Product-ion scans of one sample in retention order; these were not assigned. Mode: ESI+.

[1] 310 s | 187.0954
74.0584  0.149
81.0714  0.080
84.0797  0.054
84.9614  0.092
97.0750  0.173
97.0866  0.094
111.0909  0.108
113.1034  0.039
114.0911  0.060
118.9225  0.368
122.9507  0.164
136.9302  0.202
138.9814  0.470
145.9590  0.311
151.0241  0.141
154.1213  0.096
162.8963  0.166
187.0943  1.000

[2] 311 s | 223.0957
84.9588  1.000
94.9752  0.395
104.9089  0.165
118.9975  0.277
125.0223  0.253
130.8882  0.252
133.0104  0.184
137.9078  0.358
152.9784  0.252
158.9271  0.295
159.9385  0.196
164.0774  0.469
168.8535  0.178
172.9366  0.319
175.0257  0.242
191.9287  0.331
218.8652  0.233
223.0978  0.202

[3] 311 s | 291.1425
56.9655  0.041
145.0175  0.157
155.0339  0.043
157.0849  0.461
161.8750  0.051
173.0471  0.115
198.9057  0.066
219.8681  0.072
223.8808  0.052
227.0605  0.074
237.9064  0.084
240.9252  0.116
243.8735  0.055
254.8479  0.042
254.8966  0.041
259.1150  1.000
261.1121  0.042
291.1424  0.602

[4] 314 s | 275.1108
84.9614  0.064
157.0182  0.056
169.0062  0.040
180.9226  0.054
187.0576  0.066
188.9697  0.045
189.0373  0.036
198.9955  0.021
211.0548  0.047
211.8436  0.034
212.9290  0.044
222.9137  0.054
224.9140  0.106
224.9338  0.059
231.0857  0.221
243.0893  0.021
256.9170  0.064
275.1114  1.000

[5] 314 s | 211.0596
55.0151  0.432
82.9461  0.143
84.9586  0.266
88.9528  0.418
112.9959  0.198
115.0053  0.227
146.9545  0.220
161.0563  0.188
164.9726  0.226
171.0316  0.336
172.9338  1.000
173.0457  0.109
174.8763  0.263
178.8891  0.216
178.9548  0.254
192.9415  0.942
192.9899  0.138
211.0590  0.361

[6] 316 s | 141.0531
56.9629  0.104
64.9377  0.102
76.9285  1.000
77.0148  0.446
98.9977  0.360
108.9444  0.343
122.9135  0.897
122.9358  0.219

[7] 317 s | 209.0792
58.9516  0.214
76.9655  0.259
84.9588  1.000
128.9491  0.058
132.9860  0.367
146.9648  0.157
162.9356  0.252
163.0318  0.115
163.0889  0.150
172.9352  0.143
173.0449  0.100
176.9627  0.320
179.1414  0.052
192.9463  0.083
194.9726  0.265
209.0791  0.764

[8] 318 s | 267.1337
80.9482  0.355
117.9264  0.524
118.9205  0.276
128.9642  0.424
136.0642  0.173
174.8797  0.246
176.0719  0.352
184.8310  0.224
188.9252  0.184
198.9869  0.195
203.0273  0.494
212.9471  0.286
216.8992  0.188
216.9436  0.392
216.9817  0.162
231.9165  0.213
234.9107  0.460
267.1340  1.000

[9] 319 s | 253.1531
58.0624  0.080
58.9616  0.049
84.9630  0.095
134.8884  0.050
136.9276  0.075
139.0075  0.070
152.9999  0.092
188.9158  0.077
190.9582  0.097
196.9437  0.049
200.9693  0.049
202.9913  0.053
205.0095  0.047
208.9090  0.040
215.9449  0.129
216.9395  0.102
220.8573  0.060
253.1530  1.000

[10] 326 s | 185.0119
56.9639  0.224
62.9810  0.180
88.9491  0.075
104.9597  0.271
109.0274  0.064
112.9674  0.099
120.9534  0.535
120.9942  0.053
121.1008  0.074
122.9698  0.276
123.0120  1.000
134.8923  0.090
136.9857  0.626
140.9531  0.076
141.0185  0.151
152.9780  0.216
167.0023  0.771
170.9133  0.074

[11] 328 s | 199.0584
58.0644  0.281
84.9606  1.000
107.9245  0.325
118.9200  0.306
120.9534  0.588
121.9524  0.168
123.0017  0.166
124.9385  0.188
138.9652  0.732
149.0052  0.248
150.9656  0.322
151.9099  0.242
152.9032  0.379
154.9558  0.215
166.9569  0.268
168.9646  0.231
178.9538  0.229
180.9172  0.282

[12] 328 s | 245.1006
60.0540  0.307
117.0549  0.152
167.0007  0.143
167.0583  0.124
171.0637  0.102
174.0892  0.149
179.9752  0.130
180.8805  0.170
181.0500  0.180
182.9070  0.231
194.8595  0.197
194.9373  0.117
198.9100  0.167
199.0640  0.156
206.8987  0.081
208.9281  0.073
212.8240  0.094
245.1003  1.000

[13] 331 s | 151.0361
56.9436  0.051
58.9520  0.105
60.9871  0.085
68.9827  0.143
70.9798  0.055
73.0037  0.044
76.9268  0.056
84.9585  0.081
86.9519  0.054
86.9615  0.055
88.9994  0.378
95.0067  0.103
103.0142  1.000
118.9218  0.102
118.9737  0.056
119.0075  0.204
122.9139  0.045
133.0259  0.128

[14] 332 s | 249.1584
82.9788  0.115
83.0082  0.081
102.9672  0.093
120.0788  0.107
136.9319  0.134
139.0518  0.071
168.8978  0.128
168.9652  0.089
169.0209  0.068
171.0312  0.065
171.8994  0.179
174.8796  0.070
183.9646  0.128
184.8300  0.097
198.9311  0.385
202.9344  0.096
204.1383  0.071
249.1590  1.000

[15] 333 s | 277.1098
56.9656  0.129
84.9954  0.107
100.9924  0.408
145.0175  0.632
155.0052  0.087
155.0376  0.139
169.0179  0.431
189.0440  1.000
194.9450  0.181
198.9914  0.243
200.8595  0.137
203.9182  0.158
203.9810  0.097
226.9120  0.251
226.9652  0.089
230.9550  0.110
233.0707  0.736
259.1150  0.819

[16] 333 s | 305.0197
84.9960  0.137
122.9746  0.033
127.0068  0.042
150.9705  0.403
155.0007  0.161
169.0187  0.500
197.0130  1.000
198.0152  0.039
198.9924  0.052
213.0066  0.049
215.0212  0.073
261.1303  0.097
287.1284  0.773

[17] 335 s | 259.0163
67.0158  0.150
72.9605  0.115
82.9799  0.283
83.0833  0.104
84.9949  0.419
108.9584  0.109
124.9543  0.095
150.8703  0.097
150.9716  1.000
152.9864  0.179
155.9735  0.122
160.9834  0.213
169.0157  0.557
191.9216  0.254
194.9095  0.106
197.0147  0.179
198.9932  0.355
200.9801  0.166

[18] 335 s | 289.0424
57.0684  0.277
82.9982  0.203
98.9768  0.181
126.0618  0.174
127.0264  0.609
137.0440  0.198
160.9806  0.243
171.0125  0.250
180.9975  0.346
181.0353  1.000
182.9733  0.292
183.0159  0.415
199.0462  0.781
229.0209  0.347
229.9306  0.186
242.9484  0.180
243.0425  0.425
252.9060  0.243

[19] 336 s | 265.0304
62.9815  0.627
91.0110  0.579
103.0144  0.327
130.9734  0.514
130.9992  0.423
132.9903  0.545
133.0212  0.602
144.9749  0.336
158.9669  1.000
158.9974  0.480
159.0376  0.628
175.0346  0.537
193.0458  0.636
204.8911  0.396
212.9207  0.350
214.8827  0.420
219.0217  0.442
229.0457  0.292

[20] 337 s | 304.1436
184.0961  0.028
196.8571  0.044
197.0143  0.108
215.0199  0.044
249.0835  0.028
250.8729  0.024
254.9151  0.037
259.0147  0.266
262.9405  0.038
267.0909  0.021
267.8963  0.031
272.8793  0.045
272.9094  0.039
272.9413  0.032
286.9268  0.042
287.9420  0.047
288.9543  0.033
304.1437  1.000

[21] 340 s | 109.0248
56.9653  0.054
76.9278  0.567
79.0133  0.292
84.9590  0.066
90.9789  0.324
91.1080  0.025
101.0099  0.099
107.0062  0.206
109.0237  1.000

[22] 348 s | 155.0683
62.9836  0.187
79.0087  0.155
80.9871  0.053
90.9032  0.641
90.9799  0.140
92.9920  0.362
95.0079  1.000
105.0299  0.113
106.9544  0.255
109.0614  0.045
119.0069  0.112
123.0057  0.286
124.9632  0.036
125.8759  0.142
126.9563  0.071
135.9409  0.227
143.8552  0.062

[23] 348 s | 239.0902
84.9594  0.544
118.9852  0.288
143.0417  1.000
162.8939  0.215
168.0986  0.521
171.0305  0.381
176.0138  0.212
179.0204  0.841
179.0826  0.366
188.9092  0.273
188.9326  0.695
189.0143  0.419
192.9100  0.398
196.9016  0.609
211.8842  0.532
220.9141  0.884
220.9438  0.328
239.0899  0.654

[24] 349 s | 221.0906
56.9413  0.064
84.9599  0.975
86.9569  0.131
96.9366  0.207
125.9691  0.267
129.0148  0.059
146.9185  0.172
148.0243  0.085
152.9048  0.272
158.9585  0.118
171.9061  0.156
175.9103  0.135
188.9083  0.262
189.0035  0.040
203.8053  0.033
221.0894  1.000

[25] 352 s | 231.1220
84.9601  0.844
100.0758  0.503
114.0111  0.183
140.9866  0.156
148.9272  0.226
152.9518  0.194
154.9554  0.194
156.0648  0.166
156.1362  0.174
166.9425  0.156
166.9616  0.243
179.9114  0.141
180.8786  0.169
180.9734  0.850
194.9472  0.305
196.1337  0.304
198.9315  0.180
231.1194  1.000

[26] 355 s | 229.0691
57.0704  0.279
153.0756  0.103
155.0360  0.132
178.8779  0.192
178.9691  0.049
184.1205  0.182
184.9255  0.102
188.0822  0.018
193.9855  0.088
196.8565  0.057
196.9262  0.316
196.9687  0.022
211.0936  0.167
212.2616  0.053
229.0691  1.000

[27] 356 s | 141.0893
76.9270  1.000
79.0142  0.515
84.9304  0.135
84.9625  0.293
94.0628  0.419
108.9739  0.423
109.0220  0.037
122.9170  0.270

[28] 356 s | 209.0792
81.9652  0.144
81.9813  0.051
90.9763  0.034
104.9438  0.166
121.0605  0.666
134.9164  0.130
138.9604  0.282
144.9159  0.206
144.9366  0.168
161.0416  0.318
161.0721  0.034
164.9451  0.304
172.9315  0.124
176.9626  0.260
189.0182  0.583
191.2124  0.087
193.8910  0.154
209.0774  1.000

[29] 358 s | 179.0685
115.9218  0.181
118.9197  0.056
119.1058  0.084
121.0635  0.053
132.9576  0.122
133.0438  0.019
144.0440  0.077
146.9353  0.045
146.9607  0.049
146.9792  0.035
147.0066  0.062
147.0390  0.095
150.9136  0.032
151.0338  0.028
161.0195  0.241
162.9392  0.056
170.2222  0.020
179.0688  1.000

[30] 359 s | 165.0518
56.9425  0.267
86.9529  0.478
88.9680  1.000
97.0305  0.085
100.9327  0.852
101.0108  0.098
102.9392  0.070
103.0149  0.450
109.9928  0.128
116.9933  0.415
117.0303  0.637
119.0120  0.178
132.9030  0.248
132.9856  0.089
133.0266  0.222
146.9604  0.406
147.0042  0.203
147.0401  0.242

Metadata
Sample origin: Mus musculus
Mass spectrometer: 6545 Q-TOF LC/MS
Health: ARDS
Treatment: ARDS, LPS
Extract: chloroform-methanol-water (1:3:1)
Material: bronchoalveolar lavage fluid
Latitude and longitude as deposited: 40.00 N, 83.02 W
Title: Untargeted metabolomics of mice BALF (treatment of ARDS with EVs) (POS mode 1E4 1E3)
